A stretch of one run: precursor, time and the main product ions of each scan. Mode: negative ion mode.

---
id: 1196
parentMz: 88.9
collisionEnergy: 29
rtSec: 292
x: [88.8,87.9]
RelativeIntensity: [100,14]

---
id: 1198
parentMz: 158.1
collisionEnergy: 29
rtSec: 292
x: [158.1,112.8,139.0,128.9,113.9,111.9]
RelativeIntensity: [100,2,1,1,1,1]

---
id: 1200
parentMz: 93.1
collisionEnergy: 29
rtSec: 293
x: [92.7,74.0,61.0]
RelativeIntensity: [100,1,1]

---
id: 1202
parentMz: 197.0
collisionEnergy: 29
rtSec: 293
x: [178.9,153.0]
RelativeIntensity: [100,43]

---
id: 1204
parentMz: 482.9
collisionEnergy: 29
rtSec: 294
x: [178.7,161.0,142.9,465.4,303.2,463.1,321.1]
RelativeIntensity: [100,7,5,5,3,3,2]

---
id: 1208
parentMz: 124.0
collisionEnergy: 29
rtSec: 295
x: [123.9,61.7,79.6,90.9,104.9,59.9,80.9,93.0]
RelativeIntensity: [100,35,29,17,7,5,3,2]

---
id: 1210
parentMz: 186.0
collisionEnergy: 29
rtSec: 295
x: [167.0,168.0,165.9,146.9,148.0,124.9,141.0,123.9,92.8,91.8,115.8,134.7,122.7,90.9,154.9,146.0,186.0,121.9,116.9,89.8,164.9,135.8,149.1,153.9,141.9,114.6,110.8,139.8]
RelativeIntensity: [100,52,47,43,42,41,27,24,21,19,18,17,16,14,11,10,9,8,8,8,8,7,7,6,6,5,5,5]

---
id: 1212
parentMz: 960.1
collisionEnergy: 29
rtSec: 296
x: [941.5,824.9,949.5,930.8,578.9,853.7,923.4,814.4,777.0,674.5,896.8,912.3,813.5,832.2,942.6,365.4,560.5,798.4,660.5,537.0,668.7,857.0,725.2,927.6,602.4,868.7,797.6,900.5]
RelativeIntensity: [100,79,62,47,42,33,31,28,27,26,25,25,23,23,23,22,22,20,16,16,16,15,14,13,12,11,10,9]

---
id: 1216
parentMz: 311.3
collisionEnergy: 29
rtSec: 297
x: [293.1,193.0,171.0,211.1,294.1,139.0,194.1,172.1,249.3,275.2]
RelativeIntensity: [100,30,20,19,17,12,4,3,3,2]

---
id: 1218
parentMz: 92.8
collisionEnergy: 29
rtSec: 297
x: [92.8,91.9]
RelativeIntensity: [100,12]

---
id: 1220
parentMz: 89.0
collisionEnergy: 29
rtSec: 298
x: [88.8,87.9]
RelativeIntensity: [100,13]

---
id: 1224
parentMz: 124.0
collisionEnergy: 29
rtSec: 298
x: [123.8,61.8,79.6,90.8,104.7,96.7,106.8,121.0,85.0]
RelativeIntensity: [100,30,27,11,7,5,2,2,1]

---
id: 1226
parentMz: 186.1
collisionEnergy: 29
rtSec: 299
x: [166.9,124.9,147.8,167.9,146.9,123.8,140.9,165.8,91.8,90.9,92.9,149.0,122.8,186.2,116.1,121.9,145.9,117.0,142.9,110.9,155.1,169.1,141.9,134.8,134.0,140.1,135.9,154.0]
RelativeIntensity: [100,44,42,42,39,33,33,30,28,19,18,15,14,14,12,12,11,9,8,8,8,7,7,6,6,6,5,5]

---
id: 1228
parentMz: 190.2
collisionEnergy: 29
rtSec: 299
x: [190.2,189.4]
RelativeIntensity: [100,13]

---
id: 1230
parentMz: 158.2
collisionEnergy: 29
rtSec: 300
x: [158.0,112.9,138.9,129.0]
RelativeIntensity: [100,2,1,1]

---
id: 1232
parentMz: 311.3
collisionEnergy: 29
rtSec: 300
x: [293.2,170.9,294.3,139.0,211.1,192.9,172.0,275.3,197.1]
RelativeIntensity: [100,25,17,15,9,4,3,3,2]

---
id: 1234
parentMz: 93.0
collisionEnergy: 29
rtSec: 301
x: [92.8,92.0]
RelativeIntensity: [100,12]

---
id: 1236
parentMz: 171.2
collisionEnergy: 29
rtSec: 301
x: [171.0,154.1,153.0,126.9,152.0]
RelativeIntensity: [100,4,3,3,2]

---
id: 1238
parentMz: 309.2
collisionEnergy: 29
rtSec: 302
x: [291.3,155.0,171.1,292.3,193.1,265.2,115.0,263.2,137.0,209.2]
RelativeIntensity: [100,14,10,9,9,4,4,3,3,2]

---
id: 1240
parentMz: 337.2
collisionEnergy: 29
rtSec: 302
x: [140.9,122.9,319.1,124.9,195.0,104.9,137.0,217.0]
RelativeIntensity: [100,45,28,22,16,3,3,3]

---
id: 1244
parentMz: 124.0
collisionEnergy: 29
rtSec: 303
x: [123.9,61.7,79.8,90.8,104.8,79.0,59.8,94.8,108.5,104.0,106.0]
RelativeIntensity: [100,46,21,21,10,9,6,6,5,3,2]

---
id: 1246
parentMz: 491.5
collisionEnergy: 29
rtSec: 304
x: [277.2,251.1,473.4,474.3,278.2,235.2,233.2,259.2,252.2,455.4,447.6,223.1,170.9,295.2,437.3,215.1,153.0,179.1,456.5,236.1,207.1,253.1,463.5,234.2]
RelativeIntensity: [100,83,48,18,16,15,15,13,10,9,7,7,6,6,5,5,4,3,3,3,3,3,2,2]

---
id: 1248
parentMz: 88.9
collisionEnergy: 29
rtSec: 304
x: [88.7,75.9]
RelativeIntensity: [100,1]

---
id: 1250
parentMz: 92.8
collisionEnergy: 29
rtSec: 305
x: [92.7,92.0]
RelativeIntensity: [100,16]

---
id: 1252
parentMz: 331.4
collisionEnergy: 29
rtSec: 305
x: [313.3,314.3,331.3]
RelativeIntensity: [100,26,25]

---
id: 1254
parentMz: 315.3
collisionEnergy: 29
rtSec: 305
x: [297.3,296.4,295.2,298.4,313.3,311.3,199.0,157.0,279.1,183.0,171.1,155.1,229.0,269.4]
RelativeIntensity: [100,26,20,17,16,11,11,10,10,4,3,3,3,2]

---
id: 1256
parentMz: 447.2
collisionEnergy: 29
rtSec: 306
x: [447.3,417.2,347.1,148.9,158.9,418.3,432.2,179.0,348.1,267.3,241.1,429.5,433.1,314.2,152.9,431.0,333.3,313.3,367.3,268.2]
RelativeIntensity: [100,26,10,8,5,5,4,3,2,1,1,1,1,1,1,1,1,1,1,1]

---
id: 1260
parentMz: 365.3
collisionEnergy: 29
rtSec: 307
x: [347.4,348.4,321.3]
RelativeIntensity: [100,14,4]

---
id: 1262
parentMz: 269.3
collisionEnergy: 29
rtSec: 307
x: [251.1,170.9,156.9,225.2,252.2,155.1,181.1,172.0,167.2,158.0,195.0,223.2,224.3,209.0,169.0,226.1,250.1]
RelativeIntensity: [100,47,44,23,18,15,12,6,5,5,4,4,3,3,3,2,2]

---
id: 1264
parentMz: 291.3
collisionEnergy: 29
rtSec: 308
x: [185.0,273.1,247.1,196.9,171.0,274.1,186.1,125.0,209.1,289.2,193.1,275.2,199.0,248.2,213.1,223.1,127.1,141.1,147.0]
RelativeIntensity: [100,55,21,13,11,10,7,6,6,6,5,4,4,3,2,2,2,2,2]

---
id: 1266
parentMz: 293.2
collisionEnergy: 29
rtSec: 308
x: [275.2,171.0,184.9,195.1,249.2,276.3]
RelativeIntensity: [100,24,7,3,2,2]

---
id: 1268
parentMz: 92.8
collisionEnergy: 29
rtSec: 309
x: [92.7,91.1]
RelativeIntensity: [100,1]

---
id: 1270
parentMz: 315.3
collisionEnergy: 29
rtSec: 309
x: [297.2,296.2,298.3,295.2,279.3,170.9,313.2,311.2,278.2,172.0,155.0,201.1,141.0,277.2,269.2,280.4]
RelativeIntensity: [100,22,19,14,12,11,11,8,4,4,4,3,3,3,2,2]

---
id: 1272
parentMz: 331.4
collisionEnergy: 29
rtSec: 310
x: [313.4,331.3,314.3]
RelativeIntensity: [100,25,20]

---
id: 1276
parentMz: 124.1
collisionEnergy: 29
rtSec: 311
x: [123.8,61.7,90.8,79.8,104.9,79.1,96.9,108.9,94.9,92.9,107.9,92.1]
RelativeIntensity: [100,29,20,11,8,7,4,4,3,3,1,1]

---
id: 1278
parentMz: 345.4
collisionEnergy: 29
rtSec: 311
x: [313.3,331.4,314.3,332.3,327.3]
RelativeIntensity: [100,30,25,8,4]

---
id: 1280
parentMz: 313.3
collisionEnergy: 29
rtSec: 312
x: [295.2,296.2,277.2,186.9,156.9,141.1,170.9,294.2,267.2,293.1,155.0,249.2,278.3,156.0,268.2,169.1,153.0,184.0,183.0,269.2,251.1,250.2,284.3,266.2,150.8,188.0,158.1,142.1]
RelativeIntensity: [100,39,27,21,20,18,14,13,13,11,9,7,6,5,5,5,5,5,4,4,4,3,3,3,3,2,2,2]

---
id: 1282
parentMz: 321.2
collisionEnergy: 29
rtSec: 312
x: [303.1,277.2,165.0,263.2,285.2,96.9,207.1,149.0]
RelativeIntensity: [100,19,8,7,3,3,3,2]

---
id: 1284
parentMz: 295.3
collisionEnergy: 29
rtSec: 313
x: [277.1,171.0,194.9,278.2,179.0,251.2,276.4,295.0,185.0,186.1,172.0,112.9,210.0,181.1,237.0,196.1,180.1]
RelativeIntensity: [100,50,23,17,16,9,9,7,5,4,3,3,3,3,2,2,2]

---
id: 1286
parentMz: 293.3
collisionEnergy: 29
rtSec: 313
x: [185.0,196.9,275.1,235.9,249.2,186.2,148.9,221.1,125.0,209.1,198.1,141.0,276.2,223.2,248.4,177.0,167.0,250.2]
RelativeIntensity: [100,37,25,17,12,11,8,8,7,6,4,3,3,3,3,3,2,2]

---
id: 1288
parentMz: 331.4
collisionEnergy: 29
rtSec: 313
x: [313.2,331.3,314.2,299.3]
RelativeIntensity: [100,27,24,2]

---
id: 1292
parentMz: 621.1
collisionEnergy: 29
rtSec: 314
x: [537.1,579.1,551.1,561.2,519.2,477.3,453.2,533.2]
RelativeIntensity: [100,11,10,5,3,3,3,2]

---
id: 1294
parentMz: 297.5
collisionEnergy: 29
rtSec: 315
x: [279.1,169.0,280.2,295.2,183.1,170.1,198.9,251.3]
RelativeIntensity: [100,40,20,5,5,5,4,3]

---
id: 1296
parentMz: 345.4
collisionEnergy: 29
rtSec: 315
x: [313.3,331.3,314.3,332.4,327.3]
RelativeIntensity: [100,29,22,8,3]

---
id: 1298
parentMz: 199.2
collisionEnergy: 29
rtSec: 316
x: [199.1,180.9,183.0]
RelativeIntensity: [100,2,1]

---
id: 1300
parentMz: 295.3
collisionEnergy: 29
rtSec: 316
x: [251.2,277.2,154.9,252.3,151.1,139.0,140.9,278.1,185.1,125.0,235.2,137.1,156.1,195.0,237.0,259.1,179.1,167.2,295.1,189.0,171.0,181.0,153.0,223.1]
RelativeIntensity: [100,50,49,22,15,11,10,9,8,8,7,6,5,5,5,4,4,4,3,3,3,2,2,2]

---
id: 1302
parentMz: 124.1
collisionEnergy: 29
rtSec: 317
x: [123.9,90.8,79.7,61.8,96.7,104.9,78.9,92.0,80.9,110.1,120.9,77.0,94.9]
RelativeIntensity: [100,30,29,27,9,7,4,3,2,2,1,1,1]

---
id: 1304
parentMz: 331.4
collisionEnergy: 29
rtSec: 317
x: [313.3,331.4,314.3]
RelativeIntensity: [100,26,21]

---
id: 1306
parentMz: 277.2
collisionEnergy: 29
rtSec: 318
x: [233.1,234.1,191.9,190.9]
RelativeIntensity: [100,18,3,2]

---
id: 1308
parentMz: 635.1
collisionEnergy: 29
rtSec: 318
x: [551.2,550.6,593.1,532.9,491.2,575.0,467.1,449.2]
RelativeIntensity: [100,14,10,5,5,5,4,3]

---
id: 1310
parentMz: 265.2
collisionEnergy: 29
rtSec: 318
x: [96.7,265.1,221.2]
RelativeIntensity: [100,4,3]

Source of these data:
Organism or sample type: Nicotiana tabacum
Preparation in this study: Lyophilized leaf (6 mg) extracted in methanol with recovery standards on a MicroLab STAR system; split for LC and GC. LC-MS on Thermo LTQ in positive and negative ion modes.
Strain: White Burley
Method: LC-MS negative ion mode, Thermo LTQ
Material: leaf
Data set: M-CMV infected Nicotiana tabacum
